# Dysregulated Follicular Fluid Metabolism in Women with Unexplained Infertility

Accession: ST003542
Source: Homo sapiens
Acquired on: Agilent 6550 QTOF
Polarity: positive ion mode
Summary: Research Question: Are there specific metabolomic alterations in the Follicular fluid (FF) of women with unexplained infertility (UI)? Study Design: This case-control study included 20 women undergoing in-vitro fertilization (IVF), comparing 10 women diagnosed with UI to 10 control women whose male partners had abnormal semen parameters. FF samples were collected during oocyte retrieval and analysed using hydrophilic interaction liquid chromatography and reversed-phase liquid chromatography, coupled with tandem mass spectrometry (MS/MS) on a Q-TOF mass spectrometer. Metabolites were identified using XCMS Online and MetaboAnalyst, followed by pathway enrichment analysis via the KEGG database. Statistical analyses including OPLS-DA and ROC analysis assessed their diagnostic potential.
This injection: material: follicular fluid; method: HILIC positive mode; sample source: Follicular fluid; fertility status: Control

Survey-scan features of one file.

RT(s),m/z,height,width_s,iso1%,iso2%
69,244.261,6.2e3,9,-,-
69,244.224,4.9e3,21,-,-
69,407.223,3.7e3,34,-,-
72,106.085,8.4e3,25,-,-
72,475.275,8.2e3,12,-,-
72,410.213,8.1e3,31,-,-
72,253.161,8.0e3,14,-,-
72,228.180,7.5e3,18,-,-
72,212.184,7.2e3,14,-,-
72,327.198,6.8e3,14,-,-
72,240.177,6.7e3,14,-,-
72,339.369,6.7e3,25,-,-
72,300.198,6.2e3,21,-,-
72,103.074,6.2e3,12,-,-
72,319.166,5.6e3,28,-,-
72,365.218,5.5e3,14,-,-
72,283.219,5.5e3,9,-,-
72,176.125,5.4e3,18,-,-
72,226.949,5.4e3,14,-,-
72,503.296,5.2e3,18,-,-
72,333.182,5.1e3,28,-,-
72,481.259,4.7e3,23,-,-
72,285.236,4.6e3,14,-,-
72,302.193,4.6e3,35,-,-
72,325.228,4.6e3,24,-,-
72,282.192,4.4e3,17,-,-
72,377.219,4.4e3,22,-,-
72,101.106,4.3e3,14,-,-
72,215.122,4.2e3,18,-,-
72,394.211,4.2e3,9,-,-
72,277.106,4.1e3,21,-,-
72,254.162,3.8e3,40,-,-
72,254.193,3.6e3,14,-,-
72,158.115,3.3e3,28,-,-
72,184.168,3.0e3,43,-,-
72,193.133,2.8e3,49,-,-
72,233.162,2.4e3,88,-,-
75,422.053,4.4e3,15,-,-
75,151.094,4.1e3,36,-,-
75,270.190,3.5e3,22,-,-
75,125.105,2.7e3,32,-,-
78,207.109,7.9e3,19,-,-
78,152.069,6.1e3,22,-,-
78,163.121,5.6e3,22,-,-
78,200.140,2.6e3,54,-,-
83,123.053,7.7e3,15,-,-
83,362.237,6.1e3,38,-,-
83,276.086,4.7e3,100,-,-
83,639.285,3.0e3,16,-,-
83,362.119,2.5e3,16,-,-
83,290.229,2.1e3,16,-,-
83,331.127,1.6e3,94,-,-
87,340.256,7.6e3,28,-,-
87,186.219,3.6e3,201,-,-
87,140.067,3.1e3,42,-,-
87,287.071,2.8e3,29,-,-
87,396.201,2.4e3,34,-,-
87,441.289,2.1e3,47,-,-
87,473.338,1.8e3,66,-,-
91,160.131,8.4e3,40,-,-
91,453.338,3.1e3,34,-,-
91,378.330,2.2e3,73,-,-
91,186.056,1.9e3,17,-,-
91,683.414,1.8e3,43,-,-
91,721.260,1.4e3,43,-,-
94,172.038,4.7e3,22,-,-
94,840.313,3.7e3,46,45,-
94,160.109,3.2e3,100,-,-
94,146.116,3.0e3,30,-,-
94,130.085,2.7e3,25,-,-
94,682.416,2.0e3,38,-,-
94,644.395,1.8e3,22,-,-
100,123.115,4.9e3,25,-,-
100,221.167,4.4e3,46,-,-
100,147.090,3.9e3,21,-,-
100,223.103,2.7e3,18,-,-
100,314.776,2.6e3,175,-,-
100,681.363,2.4e3,38,-,-
100,174.183,1.8e3,22,-,-
100,488.650,1.5e3,158,-,-
104,144.100,6.0e3,46,-,-
104,323.173,4.8e3,55,-,-
104,256.098,2.6e3,34,-,-
104,123.091,2.2e3,114,-,-
104,395.228,1.9e3,97,-,-
104,277.118,1.8e3,58,-,-
104,140.079,1.6e3,78,-,-
104,265.048,1.5e3,79,-,-
109,114.126,8.2e3,30,-,-
109,146.080,6.2e3,21,-,-
109,112.075,5.4e3,58,-,-
109,172.166,4.4e3,40,-,-
109,195.147,2.1e3,51,-,-
109,628.494,1.9e3,189,-,-
109,324.185,1.9e3,43,-,-
109,435.224,1.5e3,83,-,-
109,349.079,1.4e3,75,-,-
109,404.145,1.3e3,92,-,-
109,283.190,1.3e3,138,-,-
109,372.956,1.2e3,81,-,-
109,740.453,1.2e3,54,-,-
109,166.120,1.2e3,53,-,-
109,504.623,1.2e3,35,-,-
112,475.321,3.8e3,40,-,-
112,168.062,2.8e3,17,-,-
112,615.574,2.6e3,80,-,-
112,407.193,2.0e3,88,-,-
112,321.130,1.8e3,60,-,-
112,786.429,1.7e3,163,-,-
112,109.076,1.7e3,160,-,-
112,608.561,1.6e3,151,-,-
112,366.052,1.4e3,57,-,-
112,309.179,1.1e3,41,-,-
118,686.432,2.7e3,75,-,-
118,575.486,2.5e3,88,-,-
118,272.083,2.2e3,52,-,-
118,210.133,2.2e3,78,-,-
118,309.235,2.0e3,47,-,-
118,270.050,1.8e3,148,-,-
118,506.621,1.2e3,145,-,-
118,458.346,1.1e3,64,-,-
121,118.121,3.5e3,43,-,-
121,369.293,2.7e3,184,-,-
121,272.792,1.3e3,129,-,-
121,118.062,1.3e3,49,-,-
121,383.179,1.2e3,35,-,-
121,770.529,1.2e3,70,-,-
121,791.457,1.1e3,21,-,-
121,304.079,1.0e3,63,-,-
127,237.058,6.9e3,209,-,-
127,355.278,4.0e3,171,-,-
127,413.319,2.4e3,171,-,-
127,429.314,2.2e3,184,-,-
127,162.110,2.2e3,37,-,-
127,603.517,1.9e3,69,-,-
127,644.759,1.4e3,84,-,-
127,794.415,1.4e3,151,-,-
127,207.120,1.2e3,88,-,-
127,531.383,1.2e3,32,-,-
127,501.371,1.2e3,31,-,-
127,779.477,1.0e3,49,-,-
130,604.566,1.3e3,158,-,-
130,200.235,8.6e2,22,-,-
135,430.692,3.0e3,180,-,-
135,316.773,1.8e3,113,-,-
135,528.843,1.2e3,65,-,-
135,105.069,1.0e3,34,-,-
138,333.198,2.0e3,32,-,-
138,198.860,1.9e3,175,-,-
138,588.404,1.3e3,29,-,-
138,335.182,1.3e3,20,-,-
138,311.251,9.0e2,14,-,-
139,457.345,2.0e3,180,-,-
139,385.176,1.6e3,17,-,-
139,289.245,1.6e3,41,-,-
139,258.815,1.5e3,124,-,-
139,541.437,1.1e3,45,-,-
139,439.378,1.0e3,103,-,-
143,371.159,4.6e3,15,-,-
143,218.967,3.4e3,26,-,-
143,206.115,1.9e3,46,-,-
143,429.117,1.6e3,20,-,-
143,765.566,1.0e3,24,-,-
147,601.464,9.6e2,23,-,-
149,136.060,4.9e3,37,-,-
149,252.109,1.4e3,11,-,-
149,202.224,1.0e3,37,-,-
149,277.090,8.7e2,20,-,-
150,142.085,2.1e3,20,-,-
150,777.480,1.4e3,73,-,-
150,557.439,1.1e3,34,-,-
150,211.189,1.0e3,23,-,-
151,354.076,1.9e3,26,-,-
151,368.421,1.8e3,189,-,-
151,337.150,1.6e3,20,-,-
151,448.663,1.5e3,105,-,-
151,243.129,1.4e3,86,-,-
151,622.537,1.3e3,141,-,-
151,330.145,1.1e3,44,-,-
151,280.190,1.1e3,32,-,-
151,139.086,9.8e2,81,-,-
155,130.107,4.9e3,40,-,-
155,283.129,3.8e3,97,-,-
155,370.183,2.7e3,49,-,-
155,163.085,2.3e3,41,-,-
155,147.111,2.1e3,193,-,-
155,321.163,1.5e3,37,-,-
155,248.166,1.4e3,111,-,-
155,428.695,1.3e3,91,-,-
155,210.085,1.2e3,53,-,-
155,310.922,1.2e3,45,-,-
155,762.611,1.1e3,52,-,-
155,256.598,1.1e3,20,-,-
155,568.566,9.8e2,39,-,-
155,513.413,9.8e2,46,-,-
155,236.994,9.3e2,31,-,-
158,297.144,7.0e3,85,21,-
158,251.032,6.9e3,98,-,-
158,174.158,5.1e3,45,-,-
158,272.966,4.9e3,40,-,-
